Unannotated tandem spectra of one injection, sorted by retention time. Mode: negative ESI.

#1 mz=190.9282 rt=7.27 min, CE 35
BEGIN PEAKS
84.9777  8
92.9620  5
111.0624  5
126.9801  4
146.9455  100
173.0532  6
END PEAKS

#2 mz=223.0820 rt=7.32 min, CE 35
BEGIN PEAKS
72.9852  4
123.1018  5
161.1540  3
163.1682  6
165.0922  7
179.0225  100
180.9516  34
182.9477  8
197.1997  10
207.0988  16
END PEAKS

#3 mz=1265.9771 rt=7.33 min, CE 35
BEGIN PEAKS
906.0341  2
1005.5970  3
1105.8079  100
END PEAKS

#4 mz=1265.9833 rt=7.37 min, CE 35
BEGIN PEAKS
1005.8438  28
1105.8352  100
1246.0664  6
END PEAKS

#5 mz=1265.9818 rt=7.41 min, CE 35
BEGIN PEAKS
1006.2194  9
1105.9795  100
END PEAKS

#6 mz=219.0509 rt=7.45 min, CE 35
BEGIN PEAKS
112.0468  6
130.8874  7
147.0725  6
161.2067  9
173.1317  100
174.8923  91
189.1383  13
191.0988  19
200.7834  18
204.0251  6
END PEAKS

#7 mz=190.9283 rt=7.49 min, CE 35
BEGIN PEAKS
85.0002  4
93.0858  2
110.9691  3
127.0050  4
146.9495  100
172.1938  2
173.0607  9
END PEAKS

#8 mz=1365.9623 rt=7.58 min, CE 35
BEGIN PEAKS
1105.9232  9
1205.7981  100
END PEAKS

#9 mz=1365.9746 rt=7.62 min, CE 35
BEGIN PEAKS
1205.8984  100
1297.1277  7
END PEAKS

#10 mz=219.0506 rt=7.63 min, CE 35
BEGIN PEAKS
173.0304  89
174.8795  100
189.0580  8
191.1791  10
211.9899  12
END PEAKS

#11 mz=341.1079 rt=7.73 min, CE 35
BEGIN PEAKS
161.0739  7
179.0193  100
185.0084  9
280.9698  10
295.0038  79
295.7324  10
296.8685  38
297.8137  17
313.0962  13
322.9499  12
END PEAKS

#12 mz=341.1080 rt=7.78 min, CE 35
BEGIN PEAKS
122.8375  10
142.9294  31
164.0840  8
178.8816  98
250.8361  10
295.0610  100
296.8232  83
297.7428  11
313.1645  30
322.6670  60
END PEAKS

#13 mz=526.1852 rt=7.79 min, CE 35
BEGIN PEAKS
435.9414  10
441.8234  8
454.9700  13
458.9493  16
479.9293  100
481.3968  16
502.7666  26
504.4944  22
505.3043  19
517.7225  22
END PEAKS

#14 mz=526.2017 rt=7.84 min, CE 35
BEGIN PEAKS
408.8866  30
418.8599  13
437.1613  30
467.1984  20
482.1946  15
482.9767  49
503.1296  100
508.2661  46
516.7590  15
517.8192  16
END PEAKS

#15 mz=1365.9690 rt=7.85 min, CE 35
BEGIN PEAKS
1206.1375  100
END PEAKS

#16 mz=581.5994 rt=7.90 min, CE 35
BEGIN PEAKS
330.9996  75
359.1246  27
494.4030  58
518.9815  41
537.9587  38
549.1218  83
558.2045  62
563.9409  22
571.6453  100
END PEAKS

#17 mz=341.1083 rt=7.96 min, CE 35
BEGIN PEAKS
113.0158  12
178.9563  100
250.9668  10
278.9846  10
283.3275  16
295.1285  85
296.8887  56
322.8634  18
323.8828  10
332.0057  13
END PEAKS

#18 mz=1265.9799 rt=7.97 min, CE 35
BEGIN PEAKS
1006.1567  7
1077.5352  12
1105.8246  100
1167.7634  5
END PEAKS

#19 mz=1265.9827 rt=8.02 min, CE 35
BEGIN PEAKS
1006.0822  6
1105.8231  100
1194.4326  5
1235.2697  25
1237.7634  10
END PEAKS

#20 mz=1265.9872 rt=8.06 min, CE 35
BEGIN PEAKS
905.9924  11
1006.3115  37
1105.9053  100
END PEAKS

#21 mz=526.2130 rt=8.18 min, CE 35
BEGIN PEAKS
435.8077  36
458.9265  18
479.9067  100
481.8929  17
490.6794  37
503.3028  62
507.1468  60
509.0140  61
510.7811  19
END PEAKS

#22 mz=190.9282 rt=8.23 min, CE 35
BEGIN PEAKS
85.0558  4
92.9921  4
99.0271  3
110.9474  9
127.1045  5
146.8196  100
173.0628  16
END PEAKS

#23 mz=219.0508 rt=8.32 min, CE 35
BEGIN PEAKS
145.0623  8
156.8917  10
159.8084  5
172.9632  100
174.9139  74
176.1211  6
191.0557  7
201.1142  20
209.0023  10
END PEAKS

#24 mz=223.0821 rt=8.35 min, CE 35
BEGIN PEAKS
162.9808  100
178.8974  3
204.8267  3
END PEAKS

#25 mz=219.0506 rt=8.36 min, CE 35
BEGIN PEAKS
128.9124  16
146.9713  15
147.9626  12
162.9590  9
172.9875  100
174.8028  99
176.9401  12
190.9578  37
201.1145  44
202.9345  22
END PEAKS

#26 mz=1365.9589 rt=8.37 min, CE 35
BEGIN PEAKS
1105.7021  19
1205.8517  100
END PEAKS

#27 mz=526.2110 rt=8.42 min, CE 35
BEGIN PEAKS
423.1051  84
424.0462  80
453.9150  28
479.8167  20
480.5305  51
503.1826  100
505.9097  61
507.7504  92
508.6715  49
END PEAKS

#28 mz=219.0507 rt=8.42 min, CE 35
BEGIN PEAKS
92.9751  8
110.1095  17
160.1002  6
160.9453  10
173.0808  97
174.9525  100
186.9316  6
189.1717  6
201.0139  25
203.2289  7
END PEAKS

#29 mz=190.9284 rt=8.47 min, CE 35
BEGIN PEAKS
84.9620  6
92.9508  6
111.1311  3
127.0045  11
146.9231  100
170.9786  3
173.1123  12
END PEAKS

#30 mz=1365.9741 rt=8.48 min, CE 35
BEGIN PEAKS
1106.1664  64
1205.9122  60
1345.9419  100
END PEAKS

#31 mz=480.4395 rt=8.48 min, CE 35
BEGIN PEAKS
178.1107  28
412.1363  29
426.0461  23
434.0549  100
457.0519  28
457.8710  72
471.7976  97
END PEAKS

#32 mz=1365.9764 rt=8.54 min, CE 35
BEGIN PEAKS
1005.4780  25
1106.1063  60
1205.9757  100
1230.3629  48
END PEAKS

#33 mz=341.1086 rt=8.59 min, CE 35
BEGIN PEAKS
143.0691  6
160.8898  9
179.0131  44
255.0207  12
267.2778  6
295.0015  100
296.7970  58
297.8236  9
322.8961  7
326.2376  10
END PEAKS

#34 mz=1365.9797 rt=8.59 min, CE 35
BEGIN PEAKS
1105.7820  100
1205.6829  81
END PEAKS

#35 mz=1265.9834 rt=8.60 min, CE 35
BEGIN PEAKS
1005.8693  37
1105.7146  100
1197.8263  17
1234.8488  14
END PEAKS

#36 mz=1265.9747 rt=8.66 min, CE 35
BEGIN PEAKS
1005.7905  9
1106.0647  100
END PEAKS

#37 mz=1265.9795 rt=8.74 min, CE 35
BEGIN PEAKS
1006.2489  23
1105.2378  15
1105.9624  100
1142.7560  8
1242.4832  19
END PEAKS

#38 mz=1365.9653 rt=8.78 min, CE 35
BEGIN PEAKS
1205.5040  63
1206.1233  100
END PEAKS

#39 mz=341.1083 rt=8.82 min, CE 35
BEGIN PEAKS
112.9594  10
143.0983  14
179.1690  31
183.0498  8
251.0379  17
281.1298  13
295.1171  59
296.7078  100
313.0193  8
323.1369  60
END PEAKS

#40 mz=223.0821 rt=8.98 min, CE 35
BEGIN PEAKS
163.0061  100
178.9942  5
180.9859  3
204.9456  2
END PEAKS

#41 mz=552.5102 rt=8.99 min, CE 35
BEGIN PEAKS
474.0130  39
499.9332  37
505.6583  25
506.7823  69
524.5928  13
529.3310  67
530.3906  100
534.5891  27
END PEAKS

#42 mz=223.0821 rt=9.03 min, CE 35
BEGIN PEAKS
163.0840  100
178.9789  3
END PEAKS

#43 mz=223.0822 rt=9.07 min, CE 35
BEGIN PEAKS
163.1076  100
END PEAKS

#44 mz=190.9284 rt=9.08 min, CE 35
BEGIN PEAKS
85.0056  2
93.0179  7
111.0440  4
127.0772  10
146.9868  100
160.8142  3
173.0600  5
END PEAKS

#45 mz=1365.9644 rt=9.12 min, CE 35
BEGIN PEAKS
1105.7629  38
1205.8992  100
END PEAKS

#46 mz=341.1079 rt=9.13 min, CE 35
BEGIN PEAKS
118.9538  15
143.1507  14
178.9715  77
251.0702  12
284.0498  11
295.0828  100
295.9336  23
296.8931  92
312.8967  11
323.3643  13
END PEAKS

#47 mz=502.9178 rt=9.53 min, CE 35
BEGIN PEAKS
158.9556  4
272.9686  38
274.0208  16
275.0348  31
386.9245  37
388.0649  46
389.0284  100
END PEAKS

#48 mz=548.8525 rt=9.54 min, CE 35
BEGIN PEAKS
288.9421  10
304.9787  17
402.8627  7
418.9150  32
434.8725  100
END PEAKS

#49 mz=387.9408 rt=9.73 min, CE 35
BEGIN PEAKS
272.9172  53
273.9858  100
END PEAKS

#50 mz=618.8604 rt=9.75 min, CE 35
BEGIN PEAKS
275.0495  3
388.9722  3
502.8562  13
503.8339  7
504.9182  18
572.8199  100
END PEAKS

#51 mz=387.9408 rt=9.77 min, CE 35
BEGIN PEAKS
273.0016  51
274.0042  100
END PEAKS

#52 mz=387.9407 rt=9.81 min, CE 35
BEGIN PEAKS
258.0463  4
272.9652  54
274.0400  100
END PEAKS

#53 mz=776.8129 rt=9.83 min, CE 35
BEGIN PEAKS
418.9309  4
532.8455  15
548.8849  10
646.6945  4
662.7192  100
END PEAKS

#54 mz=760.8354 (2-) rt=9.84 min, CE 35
BEGIN PEAKS
288.9478  2
403.0063  5
418.9310  3
516.9003  13
532.8195  20
646.6491  100
END PEAKS

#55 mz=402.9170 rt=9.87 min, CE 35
BEGIN PEAKS
273.0692  4
288.8966  100
END PEAKS

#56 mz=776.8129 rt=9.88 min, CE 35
BEGIN PEAKS
418.9313  4
532.7667  15
548.8564  10
646.7675  4
662.6464  100
END PEAKS

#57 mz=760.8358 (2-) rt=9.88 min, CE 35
BEGIN PEAKS
403.0079  5
418.9052  4
516.7772  12
532.8508  25
646.6904  100
END PEAKS

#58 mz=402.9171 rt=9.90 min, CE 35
BEGIN PEAKS
272.9041  4
288.9331  100
END PEAKS

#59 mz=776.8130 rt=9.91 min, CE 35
BEGIN PEAKS
418.9480  5
532.8835  16
548.7803  12
646.8720  5
662.6990  100
END PEAKS

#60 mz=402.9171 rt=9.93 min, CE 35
BEGIN PEAKS
273.0121  3
288.9282  100
END PEAKS

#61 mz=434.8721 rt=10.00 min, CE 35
BEGIN PEAKS
175.0228  3
304.9263  100
END PEAKS

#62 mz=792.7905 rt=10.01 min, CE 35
BEGIN PEAKS
418.8104  3
434.9291  3
532.8391  4
548.8582  15
564.8991  6
662.7117  11
678.6941  100
END PEAKS

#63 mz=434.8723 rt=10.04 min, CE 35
BEGIN PEAKS
305.0005  100
417.1490  3
END PEAKS

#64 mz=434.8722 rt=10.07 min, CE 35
BEGIN PEAKS
174.9510  3
288.9005  3
305.0122  100
END PEAKS

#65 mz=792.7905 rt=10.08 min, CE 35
BEGIN PEAKS
418.8654  3
434.9066  3
532.9445  4
548.8431  13
564.7673  6
662.7906  8
678.6766  100
END PEAKS

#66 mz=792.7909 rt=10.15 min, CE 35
BEGIN PEAKS
418.8817  3
434.9228  3
532.7429  4
548.8154  15
564.8314  6
646.7243  3
662.6489  12
678.7388  100
END PEAKS

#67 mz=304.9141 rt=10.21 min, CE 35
BEGIN PEAKS
130.9989  3
174.9384  100
261.0038  9
END PEAKS

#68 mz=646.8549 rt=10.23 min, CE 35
BEGIN PEAKS
289.0490  4
403.0062  10
418.8690  10
516.8553  5
532.7851  100
600.8266  3
END PEAKS

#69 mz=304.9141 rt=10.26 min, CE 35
BEGIN PEAKS
130.9105  3
159.0303  2
174.8796  100
260.8091  13
END PEAKS

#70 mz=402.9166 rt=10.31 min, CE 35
BEGIN PEAKS
174.9889  5
274.9973  15
288.9612  100
290.0903  36
290.9226  79
387.1093  2
END PEAKS

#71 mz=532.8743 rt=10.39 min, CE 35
BEGIN PEAKS
288.9540  36
290.9966  21
305.1150  67
386.8244  48
405.0440  82
418.9697  55
420.1526  40
420.9828  100
460.7192  17
489.0237  18
END PEAKS

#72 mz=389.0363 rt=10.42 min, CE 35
BEGIN PEAKS
130.9198  6
158.9950  8
174.9757  82
259.0340  8
273.1086  22
274.9388  100
343.1867  28
359.1759  2
361.3004  2
END PEAKS

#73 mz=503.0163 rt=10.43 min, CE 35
BEGIN PEAKS
174.8607  9
273.0709  8
275.0199  3
288.9539  100
389.0459  19
418.8274  3
434.7386  7
457.1535  2
481.3974  3
485.0370  4
END PEAKS

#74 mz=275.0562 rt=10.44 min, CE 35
BEGIN PEAKS
145.1171  18
156.0036  24
158.9728  42
159.9946  11
160.9525  36
225.1131  8
227.0695  15
229.0428  100
230.9041  35
246.9690  22
END PEAKS

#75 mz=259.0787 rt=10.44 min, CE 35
BEGIN PEAKS
195.9859  5
213.0522  100
215.0586  4
231.0811  22
END PEAKS

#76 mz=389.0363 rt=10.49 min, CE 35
BEGIN PEAKS
130.9740  11
158.8912  5
174.8967  100
259.1362  10
272.8536  13
273.9809  2
275.0431  55
305.0553  12
343.0185  23
344.9740  9
END PEAKS

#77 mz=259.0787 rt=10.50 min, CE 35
BEGIN PEAKS
174.9500  12
196.1069  5
213.0318  100
214.9651  3
231.0680  26
END PEAKS

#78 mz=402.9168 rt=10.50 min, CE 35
BEGIN PEAKS
273.1774  6
288.9388  100
357.0231  5
384.9188  5
END PEAKS

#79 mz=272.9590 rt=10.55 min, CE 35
BEGIN PEAKS
114.9178  7
158.9513  100
188.9574  3
198.9789  2
228.9901  29
255.0678  3
END PEAKS

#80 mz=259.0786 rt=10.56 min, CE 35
BEGIN PEAKS
175.0136  100
195.9497  3
213.1089  57
231.0434  11
END PEAKS

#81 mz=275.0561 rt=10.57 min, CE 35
BEGIN PEAKS
145.1131  21
155.9827  25
159.0515  31
160.9753  30
190.9156  35
211.9381  9
227.1093  16
229.0783  100
231.0562  27
246.9926  17
END PEAKS

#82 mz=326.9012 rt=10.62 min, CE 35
BEGIN PEAKS
159.0452  7
242.7888  100
259.0951  3
END PEAKS

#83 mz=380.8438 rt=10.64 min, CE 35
BEGIN PEAKS
128.8918  8
296.1957  12
296.8430  100
END PEAKS

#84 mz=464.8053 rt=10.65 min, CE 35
BEGIN PEAKS
213.0084  4
380.4235  100
381.1978  2
END PEAKS

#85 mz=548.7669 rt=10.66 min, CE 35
BEGIN PEAKS
296.7729  19
380.0397  15
380.7332  64
464.3907  100
END PEAKS

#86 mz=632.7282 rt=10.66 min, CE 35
BEGIN PEAKS
296.8118  15
379.7999  3
464.3656  83
547.8509  20
548.4695  100
END PEAKS

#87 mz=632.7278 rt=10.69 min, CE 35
BEGIN PEAKS
296.7099  9
379.8226  3
380.6763  41
463.8115  8
464.4670  54
548.3848  100
END PEAKS

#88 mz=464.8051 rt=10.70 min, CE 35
BEGIN PEAKS
296.7932  28
380.5091  100
END PEAKS

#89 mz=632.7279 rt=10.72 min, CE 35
BEGIN PEAKS
296.7938  11
463.9423  20
547.8080  11
548.4657  100
END PEAKS

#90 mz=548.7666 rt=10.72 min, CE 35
BEGIN PEAKS
296.7646  23
463.8461  19
464.5000  100
END PEAKS

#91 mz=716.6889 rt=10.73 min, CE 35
BEGIN PEAKS
296.7385  5
380.0908  4
380.7070  24
464.3021  46
546.4466  3
548.3178  100
632.2914  67
END PEAKS

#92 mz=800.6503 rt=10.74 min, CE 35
BEGIN PEAKS
296.6762  10
380.0614  5
380.7619  23
463.9819  11
547.7622  11
548.4673  100
631.6325  14
632.4205  87
715.7227  23
716.3764  38
END PEAKS

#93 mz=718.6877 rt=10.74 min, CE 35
BEGIN PEAKS
297.0986  7
382.4421  25
464.5077  41
466.3635  52
548.1380  63
548.7841  22
550.4592  100
632.1834  11
633.9791  36
634.6340  18
END PEAKS

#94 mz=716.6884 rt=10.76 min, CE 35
BEGIN PEAKS
380.4414  24
464.4686  55
546.4680  2
547.8109  15
548.4704  100
631.8092  24
632.4868  74
END PEAKS

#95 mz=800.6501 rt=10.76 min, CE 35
BEGIN PEAKS
296.8200  4
380.0745  3
380.7158  18
463.7808  6
464.4705  37
548.3830  100
631.7798  22
632.4573  75
715.3068  5
716.1387  58
END PEAKS

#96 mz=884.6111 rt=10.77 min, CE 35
BEGIN PEAKS
380.7271  13
464.4005  29
547.9644  14
548.6110  54
631.4876  14
632.3262  95
716.1874  100
799.2146  8
800.1161  49
800.7860  3
END PEAKS

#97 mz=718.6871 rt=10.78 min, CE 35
BEGIN PEAKS
464.4359  52
466.3286  100
548.5566  55
549.3278  9
550.1381  86
550.7448  55
633.8416  98
634.5709  69
END PEAKS

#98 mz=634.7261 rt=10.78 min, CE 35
BEGIN PEAKS
297.9681  3
380.7380  15
382.4197  8
466.1715  11
466.9698  3
548.5421  28
550.4190  100
END PEAKS

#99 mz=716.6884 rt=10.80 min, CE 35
BEGIN PEAKS
212.9565  2
296.7352  14
380.0035  9
464.1532  15
465.1111  6
547.7509  12
548.4703  96
632.3703  100
END PEAKS

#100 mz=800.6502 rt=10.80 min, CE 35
BEGIN PEAKS
296.7766  6
380.0964  5
380.7025  21
464.0434  10
547.8346  20
548.4776  85
632.2178  100
715.5904  10
716.3018  54
END PEAKS

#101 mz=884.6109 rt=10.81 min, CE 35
BEGIN PEAKS
296.8146  4
464.4489  24
548.2963  63
631.7042  14
632.4113  77
715.2477  4
716.2641  100
799.4428  7
800.1907  40
END PEAKS

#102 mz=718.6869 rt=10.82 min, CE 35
BEGIN PEAKS
464.8273  32
466.3418  42
547.2744  10
548.3854  15
550.5046  100
564.1270  44
634.2108  59
635.6684  9
END PEAKS

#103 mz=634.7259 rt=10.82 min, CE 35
BEGIN PEAKS
212.9681  4
380.7933  6
464.5500  26
466.1763  28
548.7041  28
549.4931  10
550.3492  100
END PEAKS

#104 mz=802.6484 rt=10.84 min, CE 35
BEGIN PEAKS
464.4375  26
466.5322  29
548.4285  46
549.7433  21
550.4945  100
632.6063  28
633.7515  25
634.4622  100
717.4447  33
718.2548  67
END PEAKS

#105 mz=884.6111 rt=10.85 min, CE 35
BEGIN PEAKS
463.9896  5
548.2893  100
631.6044  15
632.3795  92
715.8170  47
716.4648  98
798.1318  2
800.0947  75
END PEAKS

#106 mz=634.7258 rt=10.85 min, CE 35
BEGIN PEAKS
380.3097  10
464.8979  18
466.4357  68
467.2589  17
468.9385  26
548.3218  6
550.5367  100
END PEAKS

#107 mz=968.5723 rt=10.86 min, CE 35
BEGIN PEAKS
799.7349  100
END PEAKS

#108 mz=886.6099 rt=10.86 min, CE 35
BEGIN PEAKS
548.4592  45
550.0264  31
550.6539  53
632.2530  65
634.2913  100
715.9354  29
717.5905  47
718.3727  94
801.4555  72
802.4023  62
END PEAKS

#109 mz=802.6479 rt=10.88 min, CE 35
BEGIN PEAKS
464.5701  18
466.2280  29
548.3480  37
550.4047  77
632.3492  35
633.4788  9
634.3802  92
716.3680  14
717.5595  22
718.4128  100
END PEAKS

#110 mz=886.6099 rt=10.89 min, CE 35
BEGIN PEAKS
466.3574  10
548.3116  27
550.4269  36
632.1011  22
634.4303  47
716.2806  18
717.6371  16
718.3470  78
800.2501  27
802.0684  100
END PEAKS

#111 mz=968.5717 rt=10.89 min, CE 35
BEGIN PEAKS
714.5043  14
798.7562  18
800.6736  58
803.5565  34
884.3188  100
END PEAKS

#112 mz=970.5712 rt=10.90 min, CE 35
BEGIN PEAKS
718.3106  26
802.1688  100
805.9474  16
886.0051  61
886.7169  36
END PEAKS

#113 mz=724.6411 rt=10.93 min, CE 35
BEGIN PEAKS
556.5569  12
586.5527  70
588.6453  30
638.6768  6
639.9783  9
640.6669  100
END PEAKS

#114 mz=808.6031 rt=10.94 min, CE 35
BEGIN PEAKS
556.6385  13
638.4313  4
640.3466  68
722.5222  5
723.7146  15
724.3530  100
END PEAKS

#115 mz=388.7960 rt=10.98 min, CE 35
BEGIN PEAKS
302.8954  4
304.9294  100
END PEAKS

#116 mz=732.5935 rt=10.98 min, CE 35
BEGIN PEAKS
564.5248  9
594.6811  2
646.5278  6
648.5799  100
END PEAKS

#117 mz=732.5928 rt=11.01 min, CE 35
BEGIN PEAKS
564.4739  12
594.6535  5
646.3831  9
647.8984  7
648.5832  100
END PEAKS

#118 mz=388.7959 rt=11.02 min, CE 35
BEGIN PEAKS
302.7776  2
304.8578  100
END PEAKS

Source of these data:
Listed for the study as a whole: Petroselinum crispum, blank sample
Mass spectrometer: LTQ-FT (Thermo Fisher Scientific)
Sample: organism: Petroselinum crispum; treatment: greenhouse grown, 34S labeled; cultivar: Paramount
Project: LC-MS analysis of parsley
